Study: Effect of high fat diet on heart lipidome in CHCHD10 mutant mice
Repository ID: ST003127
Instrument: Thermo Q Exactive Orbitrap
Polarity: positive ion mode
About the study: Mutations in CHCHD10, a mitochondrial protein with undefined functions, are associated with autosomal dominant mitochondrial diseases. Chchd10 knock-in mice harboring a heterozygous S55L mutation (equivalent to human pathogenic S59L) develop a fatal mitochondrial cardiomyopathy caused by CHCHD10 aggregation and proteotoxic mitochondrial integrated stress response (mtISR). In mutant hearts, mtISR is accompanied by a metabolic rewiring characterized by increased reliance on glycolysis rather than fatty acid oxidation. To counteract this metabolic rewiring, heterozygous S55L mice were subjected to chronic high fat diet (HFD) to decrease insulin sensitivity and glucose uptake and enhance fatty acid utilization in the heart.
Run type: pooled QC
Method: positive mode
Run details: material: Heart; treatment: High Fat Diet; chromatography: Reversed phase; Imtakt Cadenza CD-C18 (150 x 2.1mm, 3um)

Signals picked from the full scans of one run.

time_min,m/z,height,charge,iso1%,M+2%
19.18,829.676,7.8e6,1,37,-
19.18,845.673,6.6e6,1,47,-
19.18,797.655,5.6e6,1,58,-
19.20,831.653,3.0e6,1,36,-
19.20,502.498,7.3e5,-,-,-
19.23,582.508,7.3e6,1,47,-
19.23,744.643,2.9e6,-,-,-
19.23,508.282,2.3e6,-,-,-
19.23,526.292,2.0e6,-,-,-
19.25,635.539,7.6e6,1,51,-
19.25,755.566,5.2e6,-,-,-
19.25,1004.794,3.9e6,1,46,-
19.25,877.676,3.8e6,1,53,-
19.25,385.273,3.4e6,-,-,-
19.25,777.501,2.8e6,-,-,-
19.25,842.586,1.1e6,-,-,-
19.27,714.542,2.4e6,-,-,-
19.27,392.292,1.7e6,-,-,-
19.29,888.645,2.7e6,1,65,-
19.29,814.513,1.6e6,-,-,-
19.29,611.540,1.4e6,-,-,-
19.29,775.546,1.1e6,-,-,-
19.31,684.554,6.4e6,1,64,-
19.31,786.659,2.2e6,-,-,-
19.33,790.559,1.8e6,-,-,-
19.33,727.546,1.3e6,-,-,-
19.35,848.649,1.2e6,-,-,-
19.37,860.612,6.2e6,1,55,-
19.39,804.624,2.9e6,1,63,-
19.39,748.525,1.2e6,-,-,-
19.41,766.610,7.1e6,1,52,-
19.41,690.577,1.9e6,-,-,-
19.41,787.527,1.5e6,-,-,-
19.41,339.289,4.7e5,-,-,-
19.43,804.587,2.4e6,-,-,-
19.43,573.487,1.7e6,-,-,-
19.43,812.693,1.6e6,-,-,-
19.43,388.341,1.5e6,-,-,-
19.45,764.559,5.1e6,-,-,-
19.45,895.690,3.3e6,-,-,-
19.45,613.555,1.4e6,-,-,-
19.45,720.553,1.2e6,-,-,-
19.45,591.497,1.2e6,-,-,-
19.45,311.258,4.8e5,-,-,-
19.47,896.689,3.0e6,-,-,-
19.47,832.521,2.3e6,-,-,-
19.47,881.674,2.2e6,-,-,-
19.47,531.407,2.0e6,-,-,-
19.47,890.660,1.1e6,-,-,-
19.49,629.550,4.4e6,1,48,-
19.49,818.554,2.1e6,-,-,-
19.49,786.539,1.7e6,-,-,-
19.49,844.651,1.3e6,-,-,-
19.51,372.318,1.4e6,-,-,-
19.51,790.532,1.0e6,-,-,-
19.53,758.567,7.2e6,-,-,-
19.53,391.283,1.5e6,-,-,-
19.53,524.576,1.4e6,-,-,-
19.53,876.643,1.3e6,-,-,-
19.55,732.552,7.8e6,1,46,-
19.55,676.526,6.2e6,1,40,-
19.55,716.594,3.3e6,1,35,-
19.55,639.495,2.2e6,-,-,-
19.57,960.768,4.4e6,1,53,-
19.57,736.544,3.3e6,-,-,-
19.57,1186.762,1.9e6,-,-,-
19.57,484.282,1.2e6,-,-,-
19.59,774.542,7.3e6,1,51,-
19.59,918.682,4.4e6,-,-,-
19.59,723.509,3.0e6,-,-,-
19.59,502.292,2.2e6,-,-,-
19.59,853.680,1.9e6,-,-,-
19.59,561.524,1.6e6,-,-,-
19.59,361.273,1.5e6,-,-,-
19.61,611.540,5.0e6,1,44,-
19.61,800.554,2.5e6,-,-,-
19.61,607.390,2.0e6,-,-,-
19.63,473.398,2.9e6,-,-,-
19.63,490.425,2.0e6,-,-,-
19.73,826.571,3.5e6,1,67,-
19.73,540.533,1.2e6,-,-,-
19.75,844.605,3.6e6,1,59,-
19.75,889.731,2.6e6,-,-,-
19.77,704.556,7.3e6,1,55,-
19.77,781.621,2.9e6,-,-,-
19.77,890.661,2.4e6,-,-,-
19.82,655.564,4.5e6,-,-,-
19.82,780.623,1.8e6,-,-,-
19.86,815.712,3.7e6,-,-,-
19.86,868.604,1.8e6,-,-,-
19.88,515.412,6.1e6,1,37,-
19.88,532.438,5.7e6,1,36,-
19.88,818.561,3.9e6,1,61,-
19.88,791.579,2.6e6,-,-,-
19.88,734.603,2.2e6,-,-,-
19.90,660.554,6.6e6,1,62,-
19.90,798.634,6.3e6,1,66,-
19.90,766.573,5.7e6,1,61,-
19.90,916.744,4.5e6,1,47,-
19.90,814.694,4.0e6,1,65,-
19.90,750.538,3.8e6,-,-,-
19.90,552.534,3.2e6,1,41,-
19.90,534.524,3.0e6,-,-,-
19.90,801.618,2.0e6,-,-,-
19.90,641.513,2.0e6,-,-,-
19.90,313.273,1.3e6,-,-,-
19.90,795.607,1.3e6,-,-,-
19.92,610.623,3.5e6,-,-,-
19.92,282.278,2.1e6,-,-,-
19.92,853.590,2.0e6,-,-,-
19.92,575.490,1.2e6,-,-,-
19.92,667.528,1.0e6,-,-,-
19.92,803.573,4.0e5,-,-,-
19.94,807.634,4.1e6,1,80,-
19.94,1074.061,3.9e6,1,78,34
19.94,833.649,2.2e6,1,63,-
19.94,596.607,1.0e6,-,-,-
19.94,820.619,9.7e5,-,-,-
19.94,611.184,5.1e5,-,-,-
19.94,582.593,4.3e5,-,-,-
19.96,852.645,7.1e6,1,52,21
19.96,559.516,4.1e6,1,30,-
19.96,846.634,2.3e6,1,70,-
19.96,720.587,1.7e6,-,-,-
19.96,689.510,1.6e6,-,-,-
19.96,766.535,1.5e6,1,44,-
19.96,581.571,1.2e6,-,-,-
19.96,663.496,1.1e6,-,-,-
19.96,782.624,8.8e5,-,-,-
19.96,643.527,7.8e5,-,-,-
19.96,664.499,7.5e5,-,-,-
19.99,804.588,6.1e6,1,62,-
19.99,852.585,2.2e6,-,-,-
19.99,584.560,1.3e6,1,47,-
19.99,724.562,1.2e6,-,-,-
19.99,595.587,1.0e6,-,-,-
19.99,705.485,9.5e5,-,-,-
19.99,736.584,9.3e5,1,68,-
20.01,796.618,2.3e6,-,-,-
20.01,775.603,1.5e6,-,-,-
20.01,827.618,1.4e6,-,-,-
20.01,798.537,1.2e6,-,-,-
20.03,808.582,7.3e6,1,52,-
20.03,844.642,4.5e6,1,56,-
20.03,622.540,1.4e6,-,-,-
20.03,774.541,1.3e6,1,47,-
20.03,783.572,1.0e6,-,-,-
20.03,771.636,7.0e5,-,-,-
20.05,1155.799,3.7e6,1,88,-
20.05,835.602,3.5e6,-,-,-
20.05,734.567,2.7e6,1,40,-
20.05,704.594,2.0e6,1,59,-
20.05,785.591,1.8e6,-,-,-
20.05,578.550,1.8e6,1,44,-
20.05,560.539,1.6e6,1,43,-
20.05,391.283,1.4e6,-,-,-
20.05,816.526,1.4e6,1,36,-
20.05,1025.735,7.1e5,-,-,-
20.07,731.576,5.8e6,1,28,-
20.07,874.667,5.0e6,1,65,18
20.07,710.569,2.1e6,1,57,-
20.07,608.524,1.3e6,-,-,-
20.07,768.585,1.3e6,1,58,-
20.07,540.533,1.2e6,-,-,-
20.07,637.555,9.0e5,-,-,-
20.07,742.536,8.6e5,-,-,-
20.07,879.694,8.1e5,-,-,-
20.07,818.594,8.0e5,-,-,-
20.09,793.613,3.5e6,1,63,-
20.09,890.661,1.8e6,1,45,-
20.09,731.606,1.4e6,1,37,-
20.09,792.587,1.0e6,-,-,-
20.09,757.623,8.2e5,-,-,-
20.09,837.682,3.7e5,-,-,-
20.11,371.315,5.6e6,-,-,-
20.11,822.598,4.7e6,1,63,-
20.11,599.503,2.6e6,-,-,-
20.11,1157.805,1.3e6,1,50,-
20.11,730.609,8.6e5,-,-,-
20.11,807.571,7.5e5,-,-,-
20.11,1181.777,7.0e5,-,-,-
20.11,990.742,6.7e5,-,-,-
20.11,846.668,6.1e5,-,-,-
20.11,717.589,5.3e5,-,-,-
20.13,1134.786,1.1e6,1,76,-
20.15,784.524,2.8e6,1,44,26
20.15,847.689,1.7e6,1,76,-
20.15,670.558,6.0e5,-,-,-
20.15,663.574,4.9e5,-,-,-
20.15,832.582,4.1e5,-,-,-
20.17,337.273,2.5e6,1,23,-
20.17,932.703,9.0e5,-,-,-
20.17,1180.774,8.5e5,-,-,-
20.17,718.571,6.2e5,-,-,-
20.17,341.305,5.2e5,-,-,-
20.17,1121.995,5.2e5,-,-,-
20.17,964.729,4.9e5,-,-,-
20.17,655.565,3.9e5,-,-,-
20.19,716.557,1.9e6,1,55,-
20.19,490.425,7.3e5,-,-,-
